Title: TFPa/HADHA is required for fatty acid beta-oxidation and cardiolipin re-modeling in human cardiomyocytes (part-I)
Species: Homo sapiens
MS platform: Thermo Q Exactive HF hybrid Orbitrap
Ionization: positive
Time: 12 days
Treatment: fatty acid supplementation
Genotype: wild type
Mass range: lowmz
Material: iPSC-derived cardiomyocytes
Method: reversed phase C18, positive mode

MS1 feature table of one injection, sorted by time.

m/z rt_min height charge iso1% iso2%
763.5153 2.96 1.9e5 1 40 51
773.5445 2.96 1.8e5 1 27 -
362.3263 2.97 2.3e6 1 25 -
383.2556 2.97 4.8e5 1 22 -
214.0738 2.97 3.3e5 - - -
425.2404 2.97 1.9e5 - - -
390.3574 2.97 1.8e5 - - -
483.1991 2.97 1.8e5 - - -
371.2401 2.98 3.5e5 - - -
381.2827 2.98 1.8e5 - - -
543.1542 2.98 1.7e5 - - -
456.4044 3.00 9.6e5 1 33 -
337.2711 3.01 3.1e5 - - -
464.3158 3.02 2.2e5 1 32 -
187.0575 3.03 3.4e5 - - -
340.3938 3.04 1.7e5 - - -
395.2766 3.04 6.3e5 1 21 -
317.1147 3.04 3.1e5 1 11 -
466.4101 3.04 2.7e5 - - -
342.1675 3.04 1.7e5 - - -
216.9226 3.05 3.5e5 - - -
226.9512 3.05 2.8e5 - - -
211.1934 3.05 2.2e5 - - -
323.1965 3.05 2.2e5 - - -
579.2927 3.05 1.8e5 - - -
482.4203 3.06 2.8e5 1 37 -
422.3838 3.06 2.6e5 - - -
225.2092 3.06 1.8e5 - - -
258.0974 3.07 2.4e5 - - -
164.9299 3.07 2.7e5 - - -
344.3269 3.07 2.6e5 - - -
214.0706 3.07 1.8e5 - - -
344.3522 3.08 3.0e5 - - -
164.9204 3.08 2.3e5 - - -
378.3577 3.08 2.1e5 - - -
325.3208 3.09 7.8e5 - - -
329.3525 3.09 3.0e5 - - -
328.3320 3.09 1.7e5 - - -
371.3992 3.09 1.6e5 - - -
497.3766 3.10 1.9e5 - - -
405.3183 3.10 5.7e5 - - -
281.1648 3.10 4.7e5 - - -
140.0681 3.10 3.3e5 - - -
124.0869 3.10 3.1e5 - - -
537.2095 3.10 3.0e5 - - -
539.2065 3.10 2.2e5 - - -
279.1768 3.10 1.9e5 - - -
489.2795 3.11 1.7e6 1 29 -
206.0892 3.11 6.3e5 - - -
387.2791 3.11 5.2e5 - - -
560.3993 3.11 4.4e5 - - -
212.0742 3.11 3.5e5 - - -
541.2476 3.11 2.6e5 - - -
557.2670 3.11 1.8e5 - - -
209.0807 3.12 5.7e5 - - -
483.2624 3.12 4.0e5 - - -
597.1649 3.12 2.5e5 - - -
190.0498 3.12 1.7e5 - - -
199.1804 3.12 1.7e5 - - -
156.1131 3.13 1.3e6 - - -
236.1674 3.13 1.2e6 - - -
503.4569 3.13 8.2e5 1 44 -
129.1022 3.13 7.3e5 - - -
393.2898 3.13 5.0e5 - - -
265.2525 3.13 4.4e5 - - -
506.2699 3.13 2.7e5 - - -
551.2497 3.13 2.0e5 - - -
443.3475 3.14 1.5e6 1 33 -
486.4148 3.14 6.6e5 1 36 -
500.4303 3.14 5.4e5 1 41 -
472.3996 3.14 3.5e5 - - -
198.1766 3.14 2.7e5 - - -
935.5103 3.14 2.6e5 1 63 40
595.1677 3.16 2.5e5 - - -
355.3682 3.17 2.0e5 - - -
508.4357 3.17 1.7e5 - - -
332.2923 3.18 4.5e5 - - -
214.0706 3.19 2.1e5 - - -
366.2637 3.20 1.8e6 - - -
381.2828 3.20 2.4e5 - - -
352.2481 3.21 3.7e5 - - -
214.1013 3.22 6.4e5 - - -
362.3416 3.22 3.0e5 - - -
214.1086 3.22 2.1e5 - - -
269.2263 3.23 6.1e5 1 23 -
489.3128 3.23 4.8e5 1 28 -
298.3103 3.23 3.0e5 - - -
464.3731 3.23 2.9e5 - - -
511.2946 3.23 2.7e5 - - -
211.1935 3.23 2.7e5 - - -
164.9205 3.23 2.6e5 - - -
576.4174 3.23 2.4e5 1 53 -
534.3707 3.23 2.2e5 - - -
302.1443 3.24 1.6e6 1 13 -
381.2974 3.24 1.4e6 1 25 -
188.0547 3.24 3.6e5 - - -
130.1613 3.24 2.9e5 - - -
338.2325 3.25 2.1e5 - - -
528.3260 3.25 1.8e5 - - -
420.2895 3.26 5.0e5 - - -
579.2927 3.26 2.1e5 - - -
216.9226 3.26 3.9e5 - - -
415.2722 3.26 2.5e5 - - -
156.1131 3.27 1.0e6 - - -
515.4568 3.27 2.3e5 1 46 -
323.1964 3.27 2.1e5 - - -
568.3784 3.28 3.2e5 1 56 -
226.9512 3.28 3.1e5 - - -
691.4182 3.28 3.1e5 - - -
336.3257 3.28 2.5e5 1 13 -
225.2092 3.28 2.5e5 - - -
164.9299 3.28 2.3e5 - - -
478.3889 3.29 2.2e6 1 33 -
505.4726 3.29 1.7e6 1 35 7
380.2793 3.29 9.4e5 - - -
492.4044 3.29 8.9e5 1 34 -
317.1147 3.29 3.9e5 - - -
435.3215 3.29 3.8e5 1 29 -
429.2400 3.29 3.3e5 1 24 -
517.4726 3.29 2.9e5 - - -
353.2661 3.29 2.0e5 - - -
489.4411 3.29 1.9e5 - - -
206.8938 3.29 1.7e5 - - -
628.1944 3.30 2.0e6 1 54 34
214.0799 3.30 1.1e6 - - -
214.1016 3.30 7.7e5 - - -
198.1766 3.30 2.4e5 - - -
196.1802 3.30 1.8e5 - - -
187.0575 3.31 3.3e5 - - -
905.8734 3.33 2.0e6 - - -
893.8803 3.33 1.2e6 2 122 -
929.4054 3.33 1.0e6 - - -
958.4563 3.33 1.0e6 1 59 17
928.4095 3.33 2.9e5 - - -
943.4194 3.33 2.5e5 - - -
917.4114 3.33 2.4e5 - - -
221.3379 3.34 2.1e6 2 17 -
225.6015 3.34 1.6e6 - - -
225.8449 3.34 1.5e6 - - -
221.3447 3.34 1.3e6 - - -
221.5885 3.34 1.1e6 - - -
225.8521 3.34 9.2e5 - - -
903.2913 3.34 6.9e5 - - -
221.5955 3.34 6.7e5 - - -
1000.5025 3.34 5.4e5 1 49 -
225.7195 3.34 5.1e5 - - -
870.3448 3.34 4.7e5 1 72 -
808.3294 3.34 3.2e5 - - -
916.4094 3.36 4.8e5 - - -
933.4344 3.36 2.1e5 - - -
131.1623 3.36 1.5e6 - - -
907.8505 3.36 1.5e6 1 27 -
547.4578 3.36 8.2e5 - - -
617.5358 3.36 3.7e5 - - -
918.8858 3.36 2.1e5 - - -
965.3080 3.37 3.8e5 1 66 56
923.3239 3.37 2.1e5 - - -
196.1591 3.37 1.7e5 - - -
214.0704 3.38 2.1e5 - - -
302.1443 3.39 1.2e6 1 11 -
515.4568 3.39 2.6e5 - - -
211.1933 3.39 2.5e5 - - -
317.1148 3.39 2.3e5 - - -
381.2981 3.39 2.2e5 - - -
681.4945 3.39 1.8e5 2 62 -
659.4805 3.39 2.7e5 2 58 -
214.9534 3.39 1.8e5 - - -
279.1409 3.39 1.7e5 - - -
213.2311 3.40 1.7e5 - - -
691.4180 3.41 1.3e6 1 37 11
209.0806 3.41 1.0e6 1 16 -
191.0702 3.41 7.6e5 - - -
454.2926 3.41 7.2e5 1 37 -
819.5153 3.41 2.0e5 - - -
449.3367 3.41 1.9e5 - - -
190.0498 3.41 1.7e5 - - -
637.9691 3.41 1.7e5 - - -
429.2399 3.42 2.3e6 1 26 4
450.3575 3.42 1.2e6 1 32 -
167.0337 3.42 1.1e6 - - -
798.5874 3.42 1.1e6 1 55 -
490.4250 3.42 8.3e5 1 35 -
121.0284 3.42 7.1e5 - - -
261.1482 3.42 6.5e5 - - -
471.2245 3.42 6.0e5 1 33 39
505.4722 3.42 3.8e5 - - -
422.3260 3.42 3.0e5 - - -
481.2529 3.42 2.8e5 - - -
503.4568 3.42 1.2e6 1 32 -
166.0975 3.42 3.5e5 - - -
615.4546 3.42 2.8e5 2 75 -
593.4419 3.43 3.9e5 2 53 -
131.1623 3.44 1.6e6 - - -
388.3422 3.44 4.1e5 - - -
125.1073 3.44 2.6e5 - - -
312.3260 3.44 2.5e5 - - -
371.3154 3.45 1.1e6 1 27 -
214.1017 3.45 8.8e5 - - -
216.0945 3.45 6.5e5 - - -
212.0742 3.45 3.2e5 - - -
